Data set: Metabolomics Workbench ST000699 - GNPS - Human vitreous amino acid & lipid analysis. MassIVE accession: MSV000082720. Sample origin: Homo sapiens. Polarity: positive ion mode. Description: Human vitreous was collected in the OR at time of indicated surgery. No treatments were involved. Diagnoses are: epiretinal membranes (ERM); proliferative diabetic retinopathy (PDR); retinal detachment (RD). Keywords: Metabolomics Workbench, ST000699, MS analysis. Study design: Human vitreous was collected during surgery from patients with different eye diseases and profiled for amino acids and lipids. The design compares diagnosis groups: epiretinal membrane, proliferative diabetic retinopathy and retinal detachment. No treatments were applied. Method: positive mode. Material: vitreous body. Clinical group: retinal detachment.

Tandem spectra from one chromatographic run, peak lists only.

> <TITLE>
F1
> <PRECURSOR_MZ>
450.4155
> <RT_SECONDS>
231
# Ion m/z	Abund
59.0626	1.000
60.0654	0.106
341.0552	0.065
347.3143	0.128
433.3885	0.085
450.4116	0.078

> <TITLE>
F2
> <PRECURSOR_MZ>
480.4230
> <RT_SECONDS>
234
# Ion m/z	Abund
87.0815	0.140
88.1134	0.628
89.0614	0.094
89.1164	0.208
195.1229	0.305
359.3123	0.081
377.3247	0.329
391.3417	0.083
431.3712	0.295
480.4212	1.000

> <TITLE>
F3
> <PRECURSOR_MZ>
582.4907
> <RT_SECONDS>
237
# Ion m/z	Abund
87.0807	0.061
89.0601	0.034
133.0869	0.040
177.1150	0.048
283.1722	0.180
479.3924	0.134
522.2567	0.044
533.4411	0.157
565.3765	0.072
582.4938	1.000

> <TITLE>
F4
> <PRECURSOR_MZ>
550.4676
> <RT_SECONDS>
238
# Ion m/z	Abund
113.0968	0.684
204.9801	0.103
239.1471	0.132
317.1038	0.121
318.1124	0.156
336.1239	0.131
421.3507	0.466
490.2532	0.939
508.2649	0.301
550.4677	1.000

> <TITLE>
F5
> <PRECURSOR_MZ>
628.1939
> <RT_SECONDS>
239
# Ion m/z	Abund
223.0634	0.244
266.9989	0.129
281.0500	0.169
297.0832	0.097
341.0170	0.154
355.0689	0.933
371.1005	1.000
429.0883	0.144
445.1206	0.282
628.1931	0.589

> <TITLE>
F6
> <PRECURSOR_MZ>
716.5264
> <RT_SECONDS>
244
# Ion m/z	Abund
133.0624	0.019
149.0235	0.047
167.0332	0.023
177.0898	0.192
279.1590	0.017
325.2845	0.014
326.3405	0.077
391.2866	0.082
503.2917	0.061
716.5309	1.000

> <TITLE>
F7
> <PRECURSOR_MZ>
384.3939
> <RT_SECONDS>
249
# Ion m/z	Abund
59.0629	1.000
88.1135	0.116
151.1500	0.110
326.3388	0.149
349.3474	0.112
367.2491	0.244
367.2749	0.158
367.3280	0.129
367.3590	0.530
384.3926	0.967

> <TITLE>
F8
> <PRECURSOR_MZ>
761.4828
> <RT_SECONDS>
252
# Ion m/z	Abund
179.1067	0.039
219.1745	0.847
688.3964	0.035
744.4584	0.101
761.4839	1.000

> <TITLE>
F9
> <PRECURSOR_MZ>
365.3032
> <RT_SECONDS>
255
# Ion m/z	Abund
112.9252	0.011
151.1205	0.017
200.9324	0.025
212.9360	0.020
260.9944	0.022
283.2197	0.017
320.8683	0.025
330.2546	0.031
347.2547	0.026
365.3010	1.000

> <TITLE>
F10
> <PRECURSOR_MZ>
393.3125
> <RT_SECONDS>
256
# Ion m/z	Abund
71.0874	0.040
149.0234	1.000
150.0262	0.849
151.0285	0.508
167.0348	0.124
168.0352	0.103
169.0387	0.074
263.1514	0.058
280.1607	0.061
281.1617	0.106

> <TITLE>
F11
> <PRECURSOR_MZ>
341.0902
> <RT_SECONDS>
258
# Ion m/z	Abund
91.0742	0.070
98.9715	0.146
152.0607	0.181
160.9935	0.280
182.0706	0.099
222.7985	0.330
222.9038	0.330
227.1774	0.444
228.0994	1.000
322.9983	0.529

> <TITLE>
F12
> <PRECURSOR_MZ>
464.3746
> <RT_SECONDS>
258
# Ion m/z	Abund
73.0816	0.041
74.0977	1.000
74.1086	0.208
88.1150	0.068
171.1401	0.505
171.1540	0.063
223.0692	0.144
271.0188	0.318
417.3133	0.197
464.3800	0.936

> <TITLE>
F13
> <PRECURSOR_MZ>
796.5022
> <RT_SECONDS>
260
# Ion m/z	Abund
69.0455	0.230
253.1225	0.587
414.2664	0.312
736.3790	1.000
779.3326	0.772

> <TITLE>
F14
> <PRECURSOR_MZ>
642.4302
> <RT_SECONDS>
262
# Ion m/z	Abund
119.0864	0.270
211.2048	0.287
357.2628	0.689
473.3315	0.242
491.3349	1.000
556.2502	0.204
625.2069	0.124
625.3990	0.695
625.4186	0.665
642.4373	0.705

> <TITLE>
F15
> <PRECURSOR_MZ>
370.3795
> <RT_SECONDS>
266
# Ion m/z	Abund
59.0635	1.000
227.1270	0.157
265.9784	0.299
312.3204	0.295
335.2516	0.183
335.3302	0.122
352.3237	0.157
353.2223	0.125
353.3394	0.611
370.3773	0.674

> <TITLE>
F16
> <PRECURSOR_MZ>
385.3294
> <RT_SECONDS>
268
# Ion m/z	Abund
59.0624	0.052
280.9858	0.043
327.2793	0.166
344.3508	1.000
368.3593	0.049
385.3298	0.124

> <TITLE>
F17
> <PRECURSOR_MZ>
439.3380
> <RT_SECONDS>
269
# Ion m/z	Abund
88.1124	0.023
102.1280	0.487
173.0419	0.030
240.1524	0.098
367.2845	0.053
376.2915	0.052
394.9408	0.029
407.3188	0.142
422.3574	0.022
439.3369	1.000

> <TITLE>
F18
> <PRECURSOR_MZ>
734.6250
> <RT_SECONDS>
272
# Ion m/z	Abund
59.0625	0.047
173.0414	0.052
285.1647	0.084
396.3974	0.109
397.2924	1.000
397.4021	0.110
415.3007	0.328
734.6256	0.650

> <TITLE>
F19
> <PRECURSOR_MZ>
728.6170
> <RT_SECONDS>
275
# Ion m/z	Abund
149.0236	0.302
167.0345	0.096
261.1499	0.060
279.1600	0.118
391.2833	1.000

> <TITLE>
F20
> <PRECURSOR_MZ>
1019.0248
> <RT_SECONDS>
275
# Ion m/z	Abund
343.3524	0.123
344.3500	1.000
360.3358	0.056
627.3105	0.067
628.2991	0.074
681.3567	0.058
681.6837	0.957
1019.0229	0.209

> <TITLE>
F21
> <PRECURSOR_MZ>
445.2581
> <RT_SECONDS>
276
# Ion m/z	Abund
164.9819	0.048
174.1486	0.105
178.9990	0.106
194.9941	0.096
247.0669	0.072
254.9440	0.163
296.9937	0.169
314.9985	0.126
356.9505	0.071
427.2519	1.000

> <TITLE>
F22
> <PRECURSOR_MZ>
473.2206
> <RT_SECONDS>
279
# Ion m/z	Abund
147.0206	0.128
147.1161	0.047
165.0307	0.055
229.0020	0.049
305.0338	0.052
361.0966	0.111
417.1588	1.000
473.2220	0.424

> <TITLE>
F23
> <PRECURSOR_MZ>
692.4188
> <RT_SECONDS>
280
# Ion m/z	Abund
88.1140	0.119
572.1866	0.055
605.3108	0.125
605.3409	0.057
692.4186	1.000

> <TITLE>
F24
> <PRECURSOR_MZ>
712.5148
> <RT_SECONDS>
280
# Ion m/z	Abund
88.1139	0.239
712.5143	1.000

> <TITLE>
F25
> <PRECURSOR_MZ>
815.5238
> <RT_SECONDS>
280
# Ion m/z	Abund
219.1743	0.419
334.1807	0.101
362.1660	0.067
552.3409	0.185
643.2852	0.023
770.4953	0.212
798.4908	0.076
798.5258	0.017
812.9157	0.034
815.5298	1.000

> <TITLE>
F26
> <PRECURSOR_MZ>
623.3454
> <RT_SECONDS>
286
# Ion m/z	Abund
223.0502	0.133
224.0549	0.138
280.1178	0.120
336.1806	0.126
454.1252	0.209
455.1300	0.223
510.1882	0.492
511.1917	1.000
566.2513	0.189
567.2535	0.724

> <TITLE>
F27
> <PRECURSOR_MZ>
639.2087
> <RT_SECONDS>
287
# Ion m/z	Abund
223.0523	0.065
335.1777	0.059
453.1234	0.084
454.1269	0.084
509.1852	0.214
510.1896	0.326
565.2476	0.106
566.2515	0.274
621.3091	0.264
622.3123	1.000

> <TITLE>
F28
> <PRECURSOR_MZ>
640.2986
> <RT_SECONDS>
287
# Ion m/z	Abund
454.1262	0.054
455.1290	0.055
510.1888	0.162
511.1917	0.263
566.2512	0.077
567.2543	0.242
622.3136	0.118
623.3155	1.000

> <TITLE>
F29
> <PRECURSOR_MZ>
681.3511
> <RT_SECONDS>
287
# Ion m/z	Abund
279.1138	0.049
335.1752	0.082
453.1230	0.067
509.1845	0.352
565.2480	0.270
621.3090	1.000
622.3166	0.060

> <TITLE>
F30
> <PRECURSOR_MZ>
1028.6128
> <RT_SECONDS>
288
# Ion m/z	Abund
509.1861	0.041
565.2478	0.086
621.3098	1.000
638.3344	0.354
1028.6113	0.109

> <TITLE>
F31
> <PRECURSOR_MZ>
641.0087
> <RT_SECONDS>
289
# Ion m/z	Abund
510.1865	0.089
511.1897	0.197
567.2517	0.159
623.3148	1.000
624.3178	0.086

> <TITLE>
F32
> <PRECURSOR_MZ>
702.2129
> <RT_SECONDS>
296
# Ion m/z	Abund
281.0519	0.171
341.0183	0.283
355.0700	0.674
371.1009	0.604
429.0872	0.381
445.1186	0.440
643.2908	0.593
644.2958	0.290
667.1783	0.126
702.2144	1.000

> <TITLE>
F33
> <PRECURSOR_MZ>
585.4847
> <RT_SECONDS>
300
# Ion m/z	Abund
59.0641	1.000
174.1547	0.065
195.0315	0.208
327.2562	0.359
372.2569	0.191
413.2421	0.202
413.2605	0.504
508.3644	0.335

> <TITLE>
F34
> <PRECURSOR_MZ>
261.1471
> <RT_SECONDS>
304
# Ion m/z	Abund
98.9756	1.000
99.9806	0.361
116.9865	0.101
140.0029	0.206
141.0053	0.148
158.9940	0.188
159.0370	0.126
159.9991	0.287
177.0059	0.112
178.0124	0.162

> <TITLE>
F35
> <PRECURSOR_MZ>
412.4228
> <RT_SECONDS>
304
# Ion m/z	Abund
59.0630	1.000
88.1149	0.084
354.3691	0.171
395.2992	0.048
395.3878	0.177
412.4267	0.617

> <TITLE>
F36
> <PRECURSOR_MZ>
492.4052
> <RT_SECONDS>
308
# Ion m/z	Abund
102.1284	1.000
307.1110	0.081
363.1737	0.125
419.2331	0.112
475.2965	0.193
492.4034	0.291

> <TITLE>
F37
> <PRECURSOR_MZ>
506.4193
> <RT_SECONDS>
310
# Ion m/z	Abund
88.1137	1.000

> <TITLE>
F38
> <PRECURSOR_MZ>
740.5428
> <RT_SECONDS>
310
# Ion m/z	Abund
88.1131	0.210
350.3453	0.145
350.3708	0.064
575.8672	0.062
740.5436	1.000

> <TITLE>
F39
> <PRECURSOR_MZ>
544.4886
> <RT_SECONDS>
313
# Ion m/z	Abund
155.1431	0.065
327.2506	0.089
355.2831	1.000
383.3154	0.675

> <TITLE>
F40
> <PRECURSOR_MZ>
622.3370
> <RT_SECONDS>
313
# Ion m/z	Abund
223.0508	0.116
437.1252	0.076
493.1746	0.161
493.1948	0.093
508.5693	0.075
509.1920	0.144
510.1889	0.377
549.2519	0.418
566.2484	0.378
605.3110	1.000

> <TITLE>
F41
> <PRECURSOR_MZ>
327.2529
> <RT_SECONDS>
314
# Ion m/z	Abund
57.0737	0.105
109.1014	0.042
127.1121	0.116
137.0228	0.028
152.0605	0.074
215.0245	0.081
221.1248	0.036
251.0525	0.057
310.1943	0.056
327.2523	1.000

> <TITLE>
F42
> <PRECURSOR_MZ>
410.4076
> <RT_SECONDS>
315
# Ion m/z	Abund
59.0621	0.464
149.0234	1.000
150.0251	0.958
151.0286	0.422
167.0311	0.207
281.1626	0.186
352.3642	0.430
393.2782	0.311
393.2948	0.976
393.3850	0.182

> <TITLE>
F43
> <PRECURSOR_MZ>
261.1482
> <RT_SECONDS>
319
# Ion m/z	Abund
98.9755	1.000
99.9795	0.465
140.0040	0.311
141.0058	0.430
158.9981	0.368
159.9975	0.423
160.0372	0.314
177.0045	0.213
187.2285	0.125
196.0136	0.128

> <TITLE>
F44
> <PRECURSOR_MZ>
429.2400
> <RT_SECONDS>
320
# Ion m/z	Abund
88.1135	0.093
105.0056	0.046
264.9530	0.018
308.9316	0.020
309.0544	0.099
324.9888	0.061
325.0295	0.020
340.9627	0.021
385.0057	0.066
429.2391	1.000

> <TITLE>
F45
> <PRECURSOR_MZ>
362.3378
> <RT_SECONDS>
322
# Ion m/z	Abund
57.0726	0.037
127.1122	0.068
201.1475	0.383
327.2523	0.616
345.2627	0.037
362.3391	1.000

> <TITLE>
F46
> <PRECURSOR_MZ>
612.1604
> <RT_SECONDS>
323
# Ion m/z	Abund
207.0295	0.092
223.0635	0.201
281.0501	0.814
297.0812	0.639
299.0578	0.173
355.0707	0.638
371.1031	0.057
373.0823	0.114
595.1363	0.292
612.1590	1.000

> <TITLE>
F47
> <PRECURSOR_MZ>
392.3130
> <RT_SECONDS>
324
# Ion m/z	Abund
149.0232	1.000
150.0262	0.471
167.0329	0.122
168.0374	0.054
280.1627	0.083

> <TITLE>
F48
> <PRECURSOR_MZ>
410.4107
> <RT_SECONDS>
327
# Ion m/z	Abund
59.0633	0.148
149.0220	0.792
150.0260	0.849
151.0306	0.387
168.0378	0.253
262.9792	0.146
281.1674	0.151
393.2873	1.000
393.3261	0.161
410.4098	0.503

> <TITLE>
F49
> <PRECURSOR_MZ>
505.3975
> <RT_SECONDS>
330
# Ion m/z	Abund
59.0629	0.991
117.0381	0.045
408.3412	0.044
470.3682	0.632
488.3570	0.048
505.3984	1.000

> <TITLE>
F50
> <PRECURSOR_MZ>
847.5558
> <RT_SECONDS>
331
# Ion m/z	Abund
219.1738	0.141
552.3416	0.342
552.3768	0.033
606.2727	0.038
718.4098	0.073
770.5129	0.383
770.5519	0.038
774.4601	0.081
830.5312	0.362
847.5554	1.000

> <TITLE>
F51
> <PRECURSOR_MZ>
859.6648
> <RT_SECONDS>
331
# Ion m/z	Abund
184.0722	0.079
413.2644	0.235
469.3288	0.246
623.5010	0.011
859.6614	1.000

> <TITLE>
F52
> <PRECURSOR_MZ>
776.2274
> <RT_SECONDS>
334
# Ion m/z	Abund
281.0493	0.151
297.0815	0.075
341.0161	0.137
355.0690	0.406
371.1010	0.451
429.0882	0.218
445.1234	0.211
503.1054	0.151
741.1931	0.133
776.2318	1.000

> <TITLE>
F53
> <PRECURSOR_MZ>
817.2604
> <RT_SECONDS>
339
# Ion m/z	Abund
59.0619	0.074
179.1054	0.108
219.1741	0.198
220.1730	0.010
255.2558	0.042
712.7822	0.053
800.4952	0.149
800.5380	0.103
817.2542	1.000

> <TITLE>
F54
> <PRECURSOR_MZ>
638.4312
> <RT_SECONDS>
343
# Ion m/z	Abund
88.1127	0.138
335.1776	0.055
509.1776	0.214
565.2465	0.173
621.3069	1.000
638.4311	0.539

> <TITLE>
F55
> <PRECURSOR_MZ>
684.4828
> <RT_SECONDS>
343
# Ion m/z	Abund
119.0854	0.190
221.0859	0.064
341.0081	0.077
355.0691	0.129
399.2977	0.064
429.0894	0.206
495.3958	0.054
533.3896	0.045
643.2889	0.314
667.4533	1.000

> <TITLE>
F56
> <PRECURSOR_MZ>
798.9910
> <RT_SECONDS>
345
# Ion m/z	Abund
149.0238	0.249
167.0338	0.086
279.1589	0.116
391.2834	1.000

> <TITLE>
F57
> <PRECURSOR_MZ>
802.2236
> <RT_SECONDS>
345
# Ion m/z	Abund
219.1745	1.000
220.1772	0.058
784.5237	0.109

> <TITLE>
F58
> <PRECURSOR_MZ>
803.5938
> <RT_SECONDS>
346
# Ion m/z	Abund
219.1744	1.000
220.1777	0.838
221.1804	0.223
730.4691	0.046
786.5305	0.323

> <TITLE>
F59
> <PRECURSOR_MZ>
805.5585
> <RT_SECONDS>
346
# Ion m/z	Abund
219.1740	0.289
220.1776	0.384
221.1799	0.225
222.1831	0.060
414.2668	0.018
788.5345	0.129
805.5616	1.000

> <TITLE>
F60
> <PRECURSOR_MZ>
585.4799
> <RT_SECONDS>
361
# Ion m/z	Abund
59.0640	0.406
585.4832	1.000
